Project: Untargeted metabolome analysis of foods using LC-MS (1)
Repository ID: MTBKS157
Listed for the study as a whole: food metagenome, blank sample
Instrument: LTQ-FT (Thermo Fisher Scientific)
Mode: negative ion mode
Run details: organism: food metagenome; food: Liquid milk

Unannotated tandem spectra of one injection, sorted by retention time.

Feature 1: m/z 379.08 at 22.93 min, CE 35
(360.9037 680)  (349.8887 143)  (342.0297 181)  (335.8495 114)  (335.1562 304)  (334.4157 540)  (333.2554 382)  (289.2483 112)  (282.7985 128)  (281.0298 138)  (247.2536 267)  (180.1626 94)  (178.8334 238)  (162.9749 115)  (160.9616 1000)  (143.1078 127)  (119.0206 187)  (112.9362 196)

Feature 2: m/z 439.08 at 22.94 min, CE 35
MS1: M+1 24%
(430.1938 475)  (420.8235 1000)  (402.8330 183)  (396.0731 205)  (393.8088 102)  (393.0642 141)  (379.2682 148)  (364.7198 259)  (362.0323 226)  (354.7642 260)  (352.0397 91)  (349.2430 284)

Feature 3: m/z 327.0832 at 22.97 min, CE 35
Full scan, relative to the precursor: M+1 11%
(309.1249 1000)  (259.0818 55)  (241.0005 151)  (207.0951 146)  (165.0177 147)

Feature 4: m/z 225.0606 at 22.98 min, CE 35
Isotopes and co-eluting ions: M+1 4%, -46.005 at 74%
(207.0608 192)  (179.0254 1000)

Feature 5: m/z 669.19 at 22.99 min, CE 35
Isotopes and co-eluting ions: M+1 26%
(660.1354 354)  (659.2636 220)  (644.5013 645)  (639.3836 212)  (632.8693 848)  (622.8736 145)  (606.6285 153)  (585.3287 249)  (579.3769 318)  (572.9022 522)  (571.0205 66)  (557.9603 89)  (521.7988 129)  (461.0154 89)  (392.2236 99)  (327.0234 1000)  (308.9950 49)  (204.9583 60)

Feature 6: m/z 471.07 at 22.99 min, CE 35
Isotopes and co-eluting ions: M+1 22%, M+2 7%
(453.0442 265)  (427.7480 65)  (424.9149 1000)  (387.0565 192)  (370.1556 55)  (364.3643 330)  (350.9141 64)  (305.0677 108)  (262.8105 77)  (244.9834 114)  (185.1100 55)

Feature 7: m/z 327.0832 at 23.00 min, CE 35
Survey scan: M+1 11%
(310.1093 1000)  (282.0660 42)  (242.1007 44)  (241.0745 89)  (208.0309 121)  (207.1097 57)  (166.0345 81)  (164.8979 61)

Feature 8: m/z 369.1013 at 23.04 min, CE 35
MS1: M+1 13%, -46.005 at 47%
(323.2007 1000)

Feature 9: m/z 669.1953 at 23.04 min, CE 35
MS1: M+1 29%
(649.0079 56)  (639.9573 46)  (638.5012 234)  (625.6325 354)  (622.9849 187)  (609.1048 43)  (603.8814 441)  (583.5771 222)  (327.1713 1000)

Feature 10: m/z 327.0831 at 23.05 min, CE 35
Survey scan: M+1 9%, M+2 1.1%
(310.1465 1000)  (242.0334 89)  (241.0490 77)  (208.0927 70)  (165.9936 68)  (164.9919 94)

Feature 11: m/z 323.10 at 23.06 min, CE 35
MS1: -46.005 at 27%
(304.8832 73)  (295.8415 181)  (287.9079 245)  (279.1669 53)  (277.2657 1000)  (264.9980 46)  (255.1053 49)  (233.0068 108)  (231.1812 204)  (221.0642 69)  (206.9610 101)  (202.9768 61)  (191.1301 57)  (166.8856 116)  (161.0681 260)  (142.9792 288)  (112.9959 650)  (100.8996 213)

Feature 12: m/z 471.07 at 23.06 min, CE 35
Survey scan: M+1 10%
(452.8827 66)  (442.7763 68)  (433.2029 63)  (424.8946 1000)  (411.3247 60)  (409.2049 61)  (402.9426 51)  (373.2836 105)  (364.7343 118)  (305.1718 123)  (262.9839 59)

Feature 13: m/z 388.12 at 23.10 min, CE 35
(370.0079 83)  (344.8936 121)  (341.9613 1000)  (324.1189 63)  (162.0531 312)  (161.0291 467)

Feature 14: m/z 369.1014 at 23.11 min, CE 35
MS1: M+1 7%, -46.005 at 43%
(323.2021 1000)

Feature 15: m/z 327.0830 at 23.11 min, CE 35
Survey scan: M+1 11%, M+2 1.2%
(310.1132 1000)  (242.0731 125)  (241.1284 84)  (208.0224 108)  (207.1070 56)  (165.9969 69)  (164.9535 103)

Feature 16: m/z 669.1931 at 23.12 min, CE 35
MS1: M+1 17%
(634.5064 110)  (608.9534 182)  (596.6273 105)  (581.7337 41)  (580.9601 59)  (571.1077 161)  (540.8596 65)  (535.2527 105)  (492.9128 193)  (453.0317 41)  (427.2568 199)  (327.1077 1000)  (309.0288 49)  (258.7971 133)  (223.0139 70)

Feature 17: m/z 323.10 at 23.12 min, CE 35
(305.0593 721)  (294.7198 82)  (293.0322 82)  (286.6895 102)  (277.1667 1000)  (262.9804 151)  (256.7994 83)  (235.1282 488)  (233.1700 463)  (231.2181 134)  (221.0377 252)  (185.1602 80)  (179.0674 361)  (174.9625 94)  (161.1212 115)  (142.9233 151)  (139.0307 238)  (125.0407 156)

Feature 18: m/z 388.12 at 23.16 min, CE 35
(342.0479 1000)  (341.1930 246)  (339.7846 127)  (162.0171 546)  (160.9817 594)

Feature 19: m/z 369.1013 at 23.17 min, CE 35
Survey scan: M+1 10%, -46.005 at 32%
(323.1862 1000)

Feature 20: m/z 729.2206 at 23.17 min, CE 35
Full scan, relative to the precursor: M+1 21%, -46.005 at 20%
(699.1863 62)  (686.0776 341)  (657.5563 391)  (636.8934 106)  (598.1920 135)  (582.6891 1000)

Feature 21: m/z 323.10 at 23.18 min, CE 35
(305.0663 396)  (295.2297 154)  (287.0095 93)  (284.9546 62)  (279.0082 382)  (277.0934 1000)  (263.2734 208)  (261.0635 114)  (233.2228 304)  (231.0770 215)  (220.9631 140)  (217.2198 50)  (190.8378 64)  (184.9723 79)  (160.9437 102)  (118.9293 125)  (112.9558 147)  (100.9282 76)

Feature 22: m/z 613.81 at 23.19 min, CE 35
(595.2617 141)  (577.9002 158)  (569.5447 538)  (568.0046 1000)  (521.3322 356)  (479.4709 301)

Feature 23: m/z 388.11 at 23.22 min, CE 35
(370.2433 59)  (341.9882 1000)  (341.1631 153)  (161.9554 177)  (161.0841 522)

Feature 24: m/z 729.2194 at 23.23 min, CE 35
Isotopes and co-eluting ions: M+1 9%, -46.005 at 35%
(710.6882 748)  (653.9398 1000)  (613.3665 879)  (587.8429 929)  (349.1692 949)

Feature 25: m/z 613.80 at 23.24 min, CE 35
(595.9902 1000)  (571.2465 270)  (411.9434 151)

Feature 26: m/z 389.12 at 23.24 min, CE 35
(371.0213 332)  (368.9650 143)  (357.0247 63)  (351.3469 59)  (346.1530 76)  (342.9233 1000)  (340.8000 106)  (331.3857 142)  (321.1550 119)  (315.2601 66)  (305.3595 143)  (299.3721 70)  (298.2121 295)  (268.1771 116)  (253.0230 101)  (162.8393 128)  (160.9780 209)  (120.9075 180)

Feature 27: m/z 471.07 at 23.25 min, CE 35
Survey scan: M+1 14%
(435.3055 42)  (427.9771 50)  (427.2802 52)  (424.9682 1000)  (424.3595 207)  (410.9760 115)  (387.8737 68)  (387.1201 169)  (364.9477 442)  (351.2885 70)  (349.3178 74)  (341.2971 84)  (305.1870 225)  (291.1817 87)  (263.2335 70)  (244.9717 92)  (233.0594 141)

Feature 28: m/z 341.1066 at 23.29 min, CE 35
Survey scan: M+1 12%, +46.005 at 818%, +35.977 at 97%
(324.1380 385)  (323.0145 397)  (312.9033 162)  (296.9931 360)  (295.9702 255)  (294.9344 1000)  (284.9229 61)  (280.9183 169)  (279.3096 46)  (254.1955 415)  (249.2238 100)  (201.1951 128)  (178.8918 99)  (161.0582 917)  (118.9007 62)  (115.0722 91)  (100.9853 80)

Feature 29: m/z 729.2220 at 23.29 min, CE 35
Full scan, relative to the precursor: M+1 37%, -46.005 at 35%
(710.3499 309)  (685.3978 1000)  (682.9390 468)  (641.8233 121)  (636.9130 120)  (386.9860 375)

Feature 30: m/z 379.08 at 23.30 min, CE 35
(364.1505 53)  (362.2849 52)  (361.1100 188)  (348.9319 77)  (337.8719 131)  (335.3889 271)  (333.2473 150)  (320.2244 116)  (318.8969 77)  (294.8635 173)  (293.1187 60)  (286.9833 61)  (283.2759 291)  (242.8630 232)  (233.0730 141)  (207.1380 60)  (178.9416 689)  (160.9966 1000)

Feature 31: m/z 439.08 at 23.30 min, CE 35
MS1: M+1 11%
(421.8723 61)  (421.2612 726)  (402.7090 143)  (396.0940 218)  (395.2673 594)  (393.6964 1000)  (393.0454 142)  (379.0790 102)  (361.8676 77)  (354.9240 228)  (341.8172 140)  (335.2089 62)  (323.2012 77)  (319.0553 203)  (228.2319 93)  (212.9621 130)  (184.0562 82)  (178.8860 575)

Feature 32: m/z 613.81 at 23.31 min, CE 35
(595.2310 923)  (584.3539 503)  (569.8019 539)  (567.9325 1000)  (551.2756 238)  (529.1534 178)  (517.1013 297)  (511.2059 443)  (437.3962 414)  (373.1838 411)

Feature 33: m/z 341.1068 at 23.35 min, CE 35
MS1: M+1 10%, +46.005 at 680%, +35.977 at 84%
(322.8154 822)  (313.8142 108)  (304.9180 318)  (301.1949 90)  (298.2206 323)  (297.0921 90)  (295.0527 1000)  (279.3061 136)  (268.9752 272)  (256.8020 88)  (255.0062 506)  (249.1853 98)  (182.9308 243)  (179.1237 376)  (176.0584 128)  (160.9369 718)  (100.9432 146)

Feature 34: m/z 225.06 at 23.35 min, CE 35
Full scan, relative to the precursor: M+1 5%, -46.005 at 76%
(207.0630 128)  (205.0744 42)  (179.0298 1000)

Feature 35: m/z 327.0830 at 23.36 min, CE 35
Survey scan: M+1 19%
(309.1882 1000)  (241.0416 219)  (207.1625 187)  (164.9740 164)

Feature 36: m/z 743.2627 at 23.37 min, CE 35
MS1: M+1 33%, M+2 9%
(691.2322 49)  (665.2296 115)  (650.9711 44)  (613.4074 486)  (611.3797 56)  (595.2720 375)  (553.2353 55)  (511.3230 1000)  (493.3071 232)  (410.4160 370)  (351.3260 41)  (290.1192 126)

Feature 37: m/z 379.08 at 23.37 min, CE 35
(362.1749 83)  (361.0633 596)  (348.8678 129)  (343.2652 161)  (341.1371 329)  (334.9875 396)  (332.9667 309)  (305.2930 98)  (294.7998 119)  (292.9692 385)  (271.1678 83)  (263.0453 94)  (216.9921 196)  (179.0896 440)  (160.8490 1000)  (158.9873 83)  (143.1076 195)  (131.0585 146)

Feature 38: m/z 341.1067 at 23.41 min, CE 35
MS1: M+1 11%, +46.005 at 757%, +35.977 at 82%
(323.2591 300)  (305.0790 141)  (297.0513 792)  (295.0005 264)  (281.1447 160)  (277.2829 444)  (249.2078 91)  (245.0803 134)  (236.9688 154)  (226.8348 72)  (224.0796 148)  (218.9869 141)  (203.2256 97)  (179.0715 166)  (172.8393 92)  (161.0347 1000)  (158.9280 251)

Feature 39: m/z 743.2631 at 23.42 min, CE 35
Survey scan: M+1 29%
(725.7071 117)  (693.9681 48)  (665.3301 90)  (655.4112 261)  (651.0068 42)  (613.2899 558)  (595.2455 202)  (553.3127 264)  (511.3001 1000)  (498.4675 62)  (493.3314 263)  (475.4511 48)  (410.1387 210)  (290.1128 221)

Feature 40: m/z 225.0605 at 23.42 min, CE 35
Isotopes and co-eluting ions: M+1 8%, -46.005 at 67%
(207.1043 73)  (178.9473 1000)

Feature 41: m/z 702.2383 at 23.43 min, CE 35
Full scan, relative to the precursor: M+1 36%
(684.3283 542)  (666.8997 48)  (655.6421 185)  (642.4196 60)  (632.3235 58)  (614.7229 188)  (614.1132 293)  (586.2107 47)  (572.3787 502)  (554.3145 218)  (512.3744 58)  (470.2101 1000)  (452.1613 189)  (410.2985 55)  (392.2491 126)  (380.2974 49)  (307.8430 75)  (290.0882 417)

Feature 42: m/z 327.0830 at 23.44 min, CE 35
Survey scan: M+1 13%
(309.2028 1000)  (282.9310 43)  (241.1564 135)  (207.0490 130)  (190.9936 50)  (164.9888 83)

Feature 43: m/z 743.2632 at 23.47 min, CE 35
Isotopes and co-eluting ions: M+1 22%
(725.2184 63)  (681.0739 62)  (665.3366 117)  (655.3317 62)  (613.1990 349)  (595.2338 288)  (553.1483 172)  (511.2178 1000)  (493.1191 240)  (410.2372 420)  (290.1880 110)

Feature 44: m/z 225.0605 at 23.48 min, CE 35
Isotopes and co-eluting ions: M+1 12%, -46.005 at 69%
(206.9758 188)  (179.0575 1000)

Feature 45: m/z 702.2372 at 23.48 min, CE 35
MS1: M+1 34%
(686.4525 42)  (684.3024 250)  (672.4055 90)  (656.0652 60)  (614.2443 101)  (598.5799 51)  (572.1776 769)  (554.3005 91)  (539.9571 48)  (512.2725 43)  (470.3021 1000)  (290.1973 234)

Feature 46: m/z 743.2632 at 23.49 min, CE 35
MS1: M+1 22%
(726.3455 391)  (725.2198 185)  (704.9714 54)  (665.5025 273)  (659.5517 133)  (656.5773 94)  (655.2456 156)  (614.3117 377)  (613.2750 345)  (595.3383 401)  (554.6721 111)  (512.3104 1000)  (511.2325 771)  (494.2134 616)  (493.0934 200)  (475.2674 267)  (411.1985 286)  (227.9974 338)

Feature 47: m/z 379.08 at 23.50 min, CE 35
(361.1543 301)  (343.2016 188)  (341.0982 190)  (334.0122 54)  (333.2020 699)  (323.2053 53)  (287.2148 45)  (279.1387 109)  (262.8250 184)  (260.9744 85)  (232.8633 223)  (215.0056 53)  (178.9638 434)  (178.0549 104)  (167.1389 171)  (161.0028 1000)  (143.0544 132)

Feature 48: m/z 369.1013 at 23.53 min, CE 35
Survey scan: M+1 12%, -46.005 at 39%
(333.1210 43)  (323.1152 1000)

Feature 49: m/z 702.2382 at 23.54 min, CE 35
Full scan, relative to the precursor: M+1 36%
(684.1673 415)  (658.6406 67)  (617.3964 60)  (614.2383 258)  (596.4378 207)  (585.9208 62)  (572.2756 789)  (554.2788 215)  (535.9880 72)  (470.1960 1000)  (410.2026 66)  (392.3940 99)  (290.1459 670)  (271.9200 43)

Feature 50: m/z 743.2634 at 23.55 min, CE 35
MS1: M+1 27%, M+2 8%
(726.4348 128)  (725.7079 139)  (708.7905 152)  (707.8951 255)  (698.1868 218)  (679.8110 228)  (621.8074 191)  (614.2965 942)  (596.3057 268)  (512.2901 694)  (511.4471 633)  (493.1617 627)  (411.2905 1000)  (410.2235 318)  (392.1759 100)  (350.2106 160)  (308.3520 93)  (289.8805 157)

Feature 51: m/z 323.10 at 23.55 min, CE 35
(305.0565 107)  (279.9680 68)  (277.0175 1000)  (258.1676 139)  (244.0123 68)  (238.7820 76)  (232.9080 205)  (231.0801 293)  (221.0316 113)  (203.0009 213)  (185.8257 62)  (180.9159 62)  (179.0481 49)  (161.1480 243)  (149.1167 86)  (118.9618 144)  (112.9239 78)  (100.8954 110)

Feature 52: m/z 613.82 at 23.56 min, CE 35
(596.1005 92)  (595.4874 1000)  (590.2846 209)  (567.8979 462)  (566.7416 147)  (556.8787 94)  (548.6664 149)  (515.7347 112)  (509.3222 125)  (356.9832 109)  (331.1552 93)

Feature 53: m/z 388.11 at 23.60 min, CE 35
(351.8618 99)  (343.0685 74)  (342.1314 1000)  (323.3049 48)  (243.2125 72)  (180.1228 60)  (162.0315 671)  (161.0314 483)  (144.1007 70)

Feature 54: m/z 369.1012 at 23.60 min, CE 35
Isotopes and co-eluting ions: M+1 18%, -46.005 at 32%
(323.1531 1000)

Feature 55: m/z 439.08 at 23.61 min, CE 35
(429.4599 99)  (411.4099 106)  (395.9965 448)  (395.0620 284)  (394.4545 223)  (393.1903 1000)  (381.0830 316)  (379.0377 413)  (376.9832 335)  (367.1677 190)  (364.9419 313)  (355.9924 128)  (351.0072 176)  (319.0591 221)  (309.1575 91)  (275.1722 203)  (273.1385 153)  (258.2834 277)

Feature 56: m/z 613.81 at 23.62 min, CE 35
(595.1591 269)  (581.5718 1000)  (565.9861 103)  (528.9914 450)  (521.0979 170)

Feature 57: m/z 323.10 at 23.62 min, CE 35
(306.0463 88)  (305.1152 496)  (293.1115 207)  (286.9409 89)  (279.0946 167)  (277.1627 1000)  (275.1921 257)  (263.1049 125)  (237.0502 76)  (235.1080 121)  (233.1027 171)  (231.0714 137)  (211.1147 79)  (186.1963 142)  (166.8233 84)  (161.0230 385)  (143.0377 105)  (113.1194 230)

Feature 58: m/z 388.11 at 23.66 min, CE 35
(341.8270 1000)  (162.0542 312)  (160.9588 304)

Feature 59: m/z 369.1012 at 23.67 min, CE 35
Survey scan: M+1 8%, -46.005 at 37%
(323.0926 1000)

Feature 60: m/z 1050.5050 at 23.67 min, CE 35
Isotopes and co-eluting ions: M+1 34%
(1032.4984 1000)  (1020.9766 98)  (1014.6086 230)  (1006.5151 109)  (988.6493 323)  (971.0442 141)  (963.5245 276)  (848.3506 287)  (804.7625 97)  (764.6207 90)  (749.4150 143)  (651.3149 412)  (633.4910 137)  (526.2706 516)  (522.1473 67)  (398.3181 199)  (380.2926 107)  (368.2213 66)
